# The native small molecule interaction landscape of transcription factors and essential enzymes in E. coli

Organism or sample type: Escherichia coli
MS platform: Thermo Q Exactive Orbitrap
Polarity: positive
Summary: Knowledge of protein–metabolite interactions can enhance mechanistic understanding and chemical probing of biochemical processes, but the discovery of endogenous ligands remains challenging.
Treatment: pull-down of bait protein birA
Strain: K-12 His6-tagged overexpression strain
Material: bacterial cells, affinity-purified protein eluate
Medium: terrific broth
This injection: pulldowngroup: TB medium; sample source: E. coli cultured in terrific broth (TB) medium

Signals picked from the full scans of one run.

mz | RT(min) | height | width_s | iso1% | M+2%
118.089 | 0.11 | 1.1e5 | 27 | - | -
124.109 | 0.20 | 8.4e5 | 6 | - | -
124.109 | 0.28 | 8.6e5 | 36 | - | -
322.184 | 0.69 | 1.9e5 | 55 | - | -
265.359 | 0.71 | 1.2e5 | 12 | - | -
265.365 | 0.73 | 1.2e5 | 18 | - | -
265.132 | 0.80 | 1.5e5 | 19 | - | -
317.219 | 0.95 | 4.0e6 | 7 | 11 | -
449.189 | 0.95 | 2.0e6 | 6 | 15 | -
465.184 | 0.95 | 8.7e5 | 6 | - | -
200.104 | 0.95 | 7.8e5 | 6 | - | -
348.069 | 0.95 | 4.9e5 | 7 | - | -
1336.339 | 0.95 | 3.5e5 | 9 | - | -
319.258 | 0.95 | 2.8e5 | 6 | - | -
293.243 | 0.95 | 2.4e5 | 9 | - | -
1336.427 | 0.95 | 2.4e5 | 10 | - | -
241.122 | 0.95 | 2.1e5 | 7 | - | -
267.246 | 0.95 | 2.0e5 | 6 | - | -
160.133 | 0.95 | 1.6e5 | 10 | - | -
850.072 | 0.95 | 1.5e5 | 9 | - | -
239.224 | 0.97 | 7.0e8 | 9 | 13 | 33
118.123 | 0.97 | 4.2e8 | 19 | 7 | -
219.242 | 0.97 | 2.1e7 | 7 | 12 | -
301.224 | 0.97 | 1.2e7 | 9 | 13 | -
279.263 | 0.97 | 1.1e7 | 10 | 19 | -
255.219 | 0.97 | 6.4e6 | 7 | 14 | 106
240.221 | 0.97 | 5.1e6 | 9 | - | -
242.218 | 0.97 | 1.6e6 | 9 | 15 | -
675.267 | 0.97 | 1.4e6 | 6 | 26 | -
119.120 | 0.97 | 1.4e6 | 15 | 11 | -
691.261 | 0.97 | 7.1e5 | 6 | - | -
346.215 | 0.97 | 5.4e5 | 7 | - | -
574.146 | 0.97 | 2.8e5 | 6 | - | -
299.236 | 0.97 | 2.1e5 | 6 | - | -
277.201 | 0.99 | 3.2e6 | 5 | - | -
297.183 | 0.99 | 1.2e6 | 7 | - | -
222.086 | 0.99 | 7.2e5 | 5 | - | -
299.180 | 0.99 | 6.7e5 | 7 | - | -
238.080 | 0.99 | 4.0e5 | 7 | - | -
353.207 | 0.99 | 2.3e5 | 11 | - | -
132.138 | 0.99 | 1.5e5 | 15 | - | -
235.237 | 1.01 | 3.2e8 | 20 | 13 | 1
236.235 | 1.01 | 2.7e6 | 19 | - | -
267.076 | 1.01 | 2.1e6 | 5 | - | -
319.135 | 1.01 | 1.4e6 | 5 | - | -
245.099 | 1.01 | 1.2e6 | 6 | - | -
260.063 | 1.01 | 1.2e6 | 4 | - | -
297.212 | 1.01 | 1.1e6 | 4 | - | -
257.098 | 1.01 | 1.0e6 | 4 | - | -
160.086 | 1.01 | 8.8e5 | 7 | - | -
282.044 | 1.01 | 8.7e5 | 6 | - | -
263.109 | 1.01 | 6.2e5 | 5 | - | -
393.172 | 1.01 | 5.7e5 | 5 | - | -
141.102 | 1.01 | 4.1e5 | 10 | - | -
289.125 | 1.01 | 3.6e5 | 6 | - | -
118.155 | 1.01 | 3.5e5 | 10 | - | -
258.216 | 1.01 | 3.0e5 | 6 | - | -
363.183 | 1.01 | 3.0e5 | 5 | - | -
233.099 | 1.01 | 2.9e5 | 4 | - | -
242.283 | 1.01 | 2.7e5 | 18 | - | -
1391.284 | 1.01 | 2.5e5 | 14 | - | -
322.218 | 1.01 | 2.1e5 | 6 | - | -
1391.371 | 1.01 | 1.4e5 | 9 | - | -
331.160 | 1.01 | 1.3e5 | 7 | - | -
140.104 | 1.03 | 1.8e7 | 13 | 7 | -
180.096 | 1.03 | 4.8e6 | 9 | 8 | -
164.929 | 1.03 | 4.2e6 | 6 | - | -
186.911 | 1.03 | 3.3e6 | 6 | - | -
142.948 | 1.03 | 1.5e6 | 5 | - | -
304.026 | 1.03 | 8.2e5 | 5 | - | -
247.114 | 1.03 | 6.2e5 | 7 | - | -
205.103 | 1.03 | 5.9e5 | 6 | - | -
203.088 | 1.03 | 4.6e5 | 6 | - | -
204.922 | 1.03 | 4.4e5 | 5 | - | -
291.140 | 1.03 | 4.2e5 | 6 | - | -
375.162 | 1.03 | 3.9e5 | 6 | - | -
189.073 | 1.03 | 3.6e5 | 5 | - | -
403.176 | 1.03 | 3.5e5 | 6 | - | -
200.125 | 1.03 | 2.9e5 | 7 | - | -
279.080 | 1.03 | 2.8e5 | 5 | - | -
228.901 | 1.03 | 2.1e5 | 4 | - | -
335.198 | 1.03 | 1.7e5 | 8 | - | -
323.107 | 1.03 | 1.3e5 | 5 | - | -
286.060 | 1.05 | 5.9e6 | 30 | 9 | -
226.904 | 1.05 | 2.9e6 | 7 | - | -
246.068 | 1.05 | 2.5e6 | 34 | 8 | -
352.032 | 1.05 | 2.0e6 | 20 | - | -
266.896 | 1.05 | 1.6e6 | 6 | - | -
332.868 | 1.05 | 1.5e6 | 8 | - | -
292.875 | 1.05 | 1.1e6 | 6 | - | -
326.053 | 1.05 | 8.9e5 | 19 | - | -
398.839 | 1.05 | 7.6e5 | 15 | - | -
311.067 | 1.05 | 6.4e5 | 6 | - | -
217.104 | 1.05 | 6.2e5 | 7 | - | -
460.840 | 1.05 | 5.8e5 | 8 | - | -
118.157 | 1.05 | 5.8e5 | 19 | - | -
301.125 | 1.05 | 4.5e5 | 8 | - | -
259.115 | 1.05 | 3.4e5 | 7 | - | -
294.873 | 1.05 | 3.1e5 | 9 | - | -
376.858 | 1.05 | 3.1e5 | 11 | - | -
270.893 | 1.05 | 3.0e5 | 8 | - | -
438.858 | 1.05 | 2.7e5 | 15 | - | -
181.131 | 1.05 | 2.4e5 | 11 | - | -
193.044 | 1.05 | 2.1e5 | 9 | - | -
329.096 | 1.05 | 2.0e5 | 5 | - | -
335.167 | 1.05 | 2.0e5 | 7 | - | -
330.050 | 1.05 | 2.0e5 | 12 | - | -
628.804 | 1.05 | 1.8e5 | 15 | - | -
334.865 | 1.05 | 1.4e5 | 12 | - | -
436.014 | 1.07 | 2.1e6 | 20 | - | -
392.024 | 1.07 | 2.0e6 | 20 | - | -
497.989 | 1.07 | 1.6e6 | 16 | - | -
563.960 | 1.07 | 1.4e6 | 18 | 12 | -
432.017 | 1.07 | 1.4e6 | 19 | 10 | -
370.043 | 1.07 | 1.3e6 | 21 | - | -
541.978 | 1.07 | 1.0e6 | 16 | - | -
414.032 | 1.07 | 8.5e5 | 15 | - | -
457.996 | 1.07 | 8.3e5 | 19 | - | -
173.078 | 1.07 | 6.4e5 | 7 | - | -
498.014 | 1.07 | 6.3e5 | 24 | - | -
519.997 | 1.07 | 6.1e5 | 16 | - | -
261.130 | 1.07 | 5.5e5 | 7 | - | -
665.979 | 1.07 | 4.7e5 | 16 | - | -
482.822 | 1.07 | 4.0e5 | 13 | - | -
625.960 | 1.07 | 3.8e5 | 15 | - | -
171.062 | 1.07 | 3.6e5 | 8 | - | -
349.182 | 1.07 | 3.3e5 | 4 | - | -
917.925 | 1.07 | 2.9e5 | 13 | - | -
354.048 | 1.07 | 2.7e5 | 8 | - | -
588.786 | 1.07 | 2.4e5 | 15 | - | -
307.114 | 1.07 | 2.4e5 | 6 | - | -
437.234 | 1.07 | 2.3e5 | 5 | - | -
525.983 | 1.07 | 2.1e5 | 15 | - | -
544.822 | 1.07 | 2.1e5 | 18 | - | -
481.261 | 1.07 | 1.9e5 | 5 | - | -
522.840 | 1.07 | 1.9e5 | 12 | - | -
398.037 | 1.07 | 1.9e5 | 9 | - | -
727.979 | 1.07 | 1.6e5 | 18 | - | -
565.976 | 1.07 | 1.6e5 | 13 | - | -
155.154 | 1.07 | 1.4e5 | 15 | - | -
877.907 | 1.07 | 1.1e5 | 14 | - | -
476.007 | 1.09 | 8.8e5 | 16 | - | -
669.924 | 1.09 | 6.7e5 | 14 | - | -
581.997 | 1.09 | 5.6e5 | 16 | - | -
687.961 | 1.09 | 5.3e5 | 14 | - | -
709.943 | 1.09 | 4.5e5 | 14 | - | -
305.156 | 1.09 | 3.9e5 | 7 | - | -
303.141 | 1.09 | 3.5e5 | 7 | - | -
393.208 | 1.09 | 3.3e5 | 5 | - | -
815.907 | 1.09 | 3.3e5 | 10 | - | -
833.942 | 1.09 | 3.2e5 | 8 | - | -
445.872 | 1.09 | 3.2e5 | 9 | - | -
753.906 | 1.09 | 3.1e5 | 9 | - | -
164.143 | 1.09 | 3.0e5 | 15 | - | -
438.832 | 1.09 | 3.0e5 | 13 | - | -
332.915 | 1.09 | 3.0e5 | 7 | - | -
504.804 | 1.09 | 2.7e5 | 12 | - | -
235.332 | 1.09 | 2.4e5 | 12 | - | -
793.924 | 1.09 | 2.3e5 | 13 | - | -
290.883 | 1.09 | 2.2e5 | 6 | - | -
511.844 | 1.09 | 2.1e5 | 7 | - | -
690.804 | 1.09 | 2.1e5 | 15 | - | -
235.140 | 1.09 | 2.1e5 | 20 | - | -
855.924 | 1.09 | 2.0e5 | 13 | - | -
811.961 | 1.09 | 2.0e5 | 7 | - | -
195.060 | 1.09 | 2.0e5 | 6 | - | -
672.768 | 1.09 | 1.9e5 | 14 | - | -
522.814 | 1.09 | 1.9e5 | 15 | - | -
281.092 | 1.09 | 1.4e5 | 7 | - | -
314.902 | 1.11 | 5.8e6 | 13 | - | -
124.109 | 1.11 | 5.1e6 | 27 | 8 | -
420.866 | 1.11 | 2.9e6 | 13 | 5 | -
302.904 | 1.11 | 2.8e6 | 10 | - | -
212.935 | 1.11 | 2.0e6 | 13 | - | -
408.868 | 1.11 | 2.0e6 | 9 | 5 | -
236.933 | 1.11 | 1.4e6 | 10 | - | -
778.828 | 1.11 | 1.2e6 | 9 | 11 | -
928.756 | 1.11 | 1.1e6 | 8 | 16 | -
932.701 | 1.11 | 1.0e6 | 8 | - | -
742.755 | 1.11 | 1.0e6 | 10 | - | -
1012.738 | 1.11 | 8.5e5 | 9 | - | -
1030.775 | 1.11 | 6.9e5 | 9 | - | -
1096.720 | 1.11 | 6.8e5 | 9 | - | -
1326.686 | 1.11 | 6.7e5 | 8 | - | -
1304.704 | 1.11 | 6.6e5 | 8 | - | -
398.884 | 1.11 | 6.6e5 | 10 | - | -
862.810 | 1.11 | 5.4e5 | 8 | - | -
554.824 | 1.11 | 5.4e5 | 7 | - | -
1188.592 | 1.11 | 4.9e5 | 7 | - | -
1348.665 | 1.11 | 4.8e5 | 7 | - | -
1056.701 | 1.11 | 4.6e5 | 8 | - | -
356.912 | 1.11 | 4.5e5 | 8 | - | -
620.797 | 1.11 | 4.3e5 | 9 | - | -
250.948 | 1.11 | 4.2e5 | 8 | - | -
405.880 | 1.11 | 3.6e5 | 11 | - | -
1494.648 | 1.11 | 3.2e5 | 8 | - | -
1224.665 | 1.11 | 3.1e5 | 8 | - | -
470.869 | 1.11 | 3.0e5 | 8 | - | -
1001.906 | 1.11 | 3.0e5 | 13 | - | -
299.916 | 1.11 | 2.9e5 | 8 | - | -
